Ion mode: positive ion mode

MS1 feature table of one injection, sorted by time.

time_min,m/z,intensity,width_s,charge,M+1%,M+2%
3.93,585.360,2.6e4,2,-,-,-
3.93,585.113,2.3e4,2,2,67,-
3.93,585.862,8.6e3,2,-,-,-
3.93,584.625,7.4e3,2,-,-,-
3.93,774.134,7.2e3,2,3,132,-
3.93,579.865,6.6e3,2,-,-,-
3.93,581.102,5.0e3,1,-,-,-
3.93,581.355,3.9e3,1,-,-,-
3.93,229.139,3.5e3,6,-,-,-
3.93,219.899,3.3e3,43,-,-,-
3.94,583.871,2.0e4,2,2,88,-
3.94,586.351,1.1e4,2,-,-,-
3.94,772.485,8.8e3,2,3,139,-
3.94,126.995,4.2e3,3,-,-,-
3.94,256.954,3.6e3,5,-,-,-
3.94,587.838,3.3e3,2,-,-,-
3.94,595.128,3.4e4,2,-,-,-
3.94,596.368,2.9e4,2,-,-,-
3.94,594.879,2.7e4,2,2,79,-
3.94,596.117,2.5e4,2,2,75,-
3.94,787.161,1.1e4,2,3,118,-
3.94,595.629,9.7e3,2,-,-,-
3.94,596.869,9.3e3,2,-,-,-
3.94,590.871,8.1e3,2,-,-,-
3.94,788.816,7.4e3,2,3,113,-
3.94,592.109,4.8e3,1,-,-,-
3.95,760.582,1.6e4,20,-,-,-
3.95,597.614,1.2e4,2,-,-,-
3.95,597.361,1.2e4,2,-,-,-
3.95,590.619,6.2e3,2,-,-,-
3.95,785.587,4.3e3,11,-,-,-
3.95,606.138,3.5e4,2,-,-,-
3.95,607.376,3.4e4,2,-,-,-
3.95,605.887,2.9e4,2,2,77,-
3.95,607.120,2.7e4,2,2,89,-
3.95,606.636,1.2e4,2,-,-,-
3.95,801.837,1.1e4,1,3,111,-
3.95,607.875,9.6e3,1,-,-,-
3.95,803.489,8.9e3,3,3,117,-
3.95,601.876,8.3e3,2,-,-,-
3.95,489.503,5.2e3,2,-,-,-
3.95,489.302,5.0e3,2,-,-,-
3.95,622.620,3.7e3,2,-,-,-
3.96,608.623,1.5e4,2,-,-,-
3.96,608.370,1.3e4,2,-,-,-
3.96,818.489,9.5e3,3,3,81,-
3.96,818.164,9.0e3,2,3,123,-
3.96,601.625,7.9e3,2,2,62,-
3.96,804.148,7.4e3,2,-,-,-
3.96,782.564,5.8e3,14,-,-,-
3.96,609.601,4.7e3,2,-,-,-
3.96,490.498,4.5e3,2,-,-,-
3.96,609.852,4.0e3,1,-,-,-
3.96,497.317,3.7e3,2,-,-,-
3.96,602.868,3.6e3,2,2,112,-
3.96,617.143,4.5e4,2,-,-,-
3.96,618.382,3.6e4,2,-,-,-
3.96,616.890,3.3e4,2,2,83,-
3.96,618.129,3.2e4,2,2,73,-
3.96,816.509,1.4e4,2,3,110,-
3.96,619.372,1.3e4,3,2,82,-
3.96,618.883,1.2e4,2,-,-,-
3.96,498.111,8.3e3,2,-,-,-
3.96,612.636,7.5e3,1,2,85,-
3.96,499.104,7.4e3,2,-,-,-
3.96,494.905,6.0e3,1,-,-,-
3.96,498.511,5.5e3,2,-,-,-
3.96,613.876,5.3e3,2,-,-,-
3.96,614.122,5.3e3,2,-,-,-
3.96,494.703,4.8e3,2,-,-,-
3.96,620.609,4.3e3,2,2,72,-
3.96,500.089,3.8e3,2,-,-,-
3.96,633.869,3.6e3,2,2,89,-
3.97,619.626,1.7e4,2,-,-,-
3.97,617.642,1.2e4,2,-,-,-
3.97,498.313,8.1e3,2,-,-,-
3.97,505.923,6.8e3,2,-,-,-
3.97,502.721,5.4e3,1,-,-,-
3.97,604.369,5.1e3,3,-,-,-
3.97,620.858,5.0e3,2,-,-,-
3.97,507.516,4.8e3,1,-,-,-
3.97,810.602,4.6e3,5,-,-,-
3.97,502.520,3.7e3,2,-,-,-
3.97,615.628,3.3e3,1,-,-,-
3.97,495.898,3.2e3,2,-,-,-
3.97,628.150,4.9e4,2,-,-,-
3.97,629.389,4.4e4,2,-,-,-
3.97,629.135,3.7e4,2,2,78,-
3.97,627.899,3.6e4,2,2,89,-
3.97,628.651,1.6e4,2,-,-,-
3.97,507.118,1.6e4,2,-,-,-
3.97,630.382,1.5e4,2,2,91,-
3.97,506.916,1.4e4,2,-,-,-
3.97,831.182,1.4e4,2,3,125,-
3.97,629.889,1.3e4,2,-,-,-
3.97,623.890,1.1e4,2,-,-,-
3.97,832.836,1.1e4,2,3,118,-
3.97,507.910,1.1e4,2,-,-,-
3.97,507.316,9.8e3,2,-,-,-
3.97,506.125,8.9e3,2,-,-,-
3.97,623.638,8.1e3,2,2,92,-
3.97,508.309,6.9e3,1,-,-,-
3.97,625.130,6.9e3,2,-,-,-
3.97,503.712,6.6e3,2,-,-,-
3.97,508.900,6.1e3,1,-,-,-
3.97,503.511,6.0e3,2,-,-,-
3.97,503.909,5.6e3,2,-,-,-
3.97,631.612,5.1e3,2,2,82,-
3.97,631.865,4.9e3,2,-,-,-
3.97,834.487,4.3e3,2,-,-,-
3.97,633.617,3.3e3,2,-,-,-
3.98,516.124,1.6e4,2,-,-,-
3.98,634.897,1.4e4,2,-,-,-
3.98,272.936,8.2e3,3,-,-,-
3.98,636.136,8.1e3,1,-,-,-
3.98,512.719,7.4e3,2,-,-,-
3.98,626.380,5.6e3,2,-,-,-
3.98,644.628,4.3e3,2,-,-,-
3.98,639.157,5.8e4,2,-,-,-
3.98,640.394,5.6e4,2,-,-,-
3.98,638.905,4.2e4,2,2,99,-
3.98,640.143,4.0e4,2,2,86,-
3.98,515.921,2.6e4,2,-,-,-
3.98,641.638,2.4e4,2,-,-,-
3.98,515.718,2.2e4,2,-,-,-
3.98,639.658,1.9e4,2,-,-,-
3.98,516.917,1.8e4,2,-,-,-
3.98,845.859,1.8e4,2,3,126,-
3.98,640.898,1.8e4,2,-,-,-
3.98,514.935,1.6e4,2,-,-,-
3.98,516.711,1.6e4,2,-,-,-
3.98,641.890,1.6e4,2,-,-,-
3.98,847.512,1.5e4,2,3,123,-
3.98,514.733,1.2e4,2,-,-,-
3.98,512.516,1.2e4,2,-,-,-
3.98,515.131,1.1e4,2,-,-,-
3.98,634.646,9.3e3,2,2,94,-
3.98,511.524,9.0e3,2,-,-,-
3.98,517.698,7.9e3,2,-,-,-
3.98,635.883,6.4e3,1,-,-,-
3.98,511.727,6.4e3,1,-,-,-
3.98,642.139,6.3e3,2,-,-,-
3.98,642.867,6.0e3,2,-,-,-
3.98,642.618,5.7e3,2,2,72,-
3.98,516.497,5.2e3,1,-,-,-
3.98,518.099,5.0e3,2,-,-,-
3.98,517.316,4.8e3,2,-,-,-
3.98,655.629,4.8e3,2,-,-,-
3.98,515.513,4.4e3,2,-,-,-
3.98,515.335,4.0e3,1,-,-,-
3.98,520.897,3.6e3,2,-,-,-
3.99,649.911,5.3e4,2,2,97,-
3.99,651.152,4.8e4,2,2,91,-
3.99,524.527,3.6e4,2,-,-,-
3.99,523.740,2.7e4,2,-,-,-
3.99,650.663,2.6e4,2,-,-,-
3.99,524.930,2.6e4,2,-,-,-
3.99,860.534,2.4e4,2,3,129,-
3.99,525.521,2.1e4,2,-,-,-
3.99,651.904,2.1e4,2,-,-,-
3.99,523.535,1.9e4,2,-,-,-
3.99,523.937,1.8e4,2,-,-,-
3.99,525.924,1.7e4,2,-,-,-
3.99,862.188,1.7e4,2,3,141,-
3.99,645.904,1.5e4,2,-,-,-
3.99,520.329,1.5e4,2,-,-,-
3.99,521.121,1.2e4,1,-,-,-
3.99,525.127,1.1e4,2,-,-,-
3.99,645.653,1.1e4,1,2,87,-
3.99,521.522,1.0e4,2,-,-,-
3.99,520.131,8.9e3,2,-,-,-
3.99,524.725,3.5e4,2,-,-,-
3.99,652.648,2.9e4,1,-,-,-
3.99,652.396,2.7e4,2,-,-,-
3.99,525.722,2.5e4,2,-,-,-
3.99,533.932,1.9e4,2,-,-,-
3.99,521.318,1.6e4,2,1,50,-
3.99,532.941,1.0e4,2,-,-,-
3.99,653.878,8.9e3,2,-,-,-
3.99,864.172,8.5e3,2,3,83,-
3.99,647.137,7.1e3,2,-,-,-
3.99,525.300,5.8e3,2,-,-,-
3.99,529.704,5.3e3,2,-,-,-
3.99,654.124,4.5e3,2,-,-,-
3.99,637.140,4.5e3,1,-,-,-
3.99,526.300,4.4e3,2,-,-,-
3.99,657.628,4.1e3,2,-,-,-
3.99,865.489,3.7e3,2,-,-,-
3.99,527.502,3.6e3,1,-,-,-
4.00,662.157,5.9e4,2,2,98,-
4.00,533.535,5.9e4,3,-,-,-
4.00,660.921,5.3e4,3,2,111,-
4.00,533.331,4.5e4,2,-,-,-
4.00,663.650,4.0e4,2,-,-,-
4.00,532.543,3.7e4,2,-,-,-
4.00,533.733,3.6e4,2,-,-,-
4.00,534.528,3.4e4,2,-,-,-
4.00,663.397,3.0e4,2,2,85,-
4.00,534.321,2.9e4,1,-,-,-
4.00,661.669,2.9e4,3,-,-,-
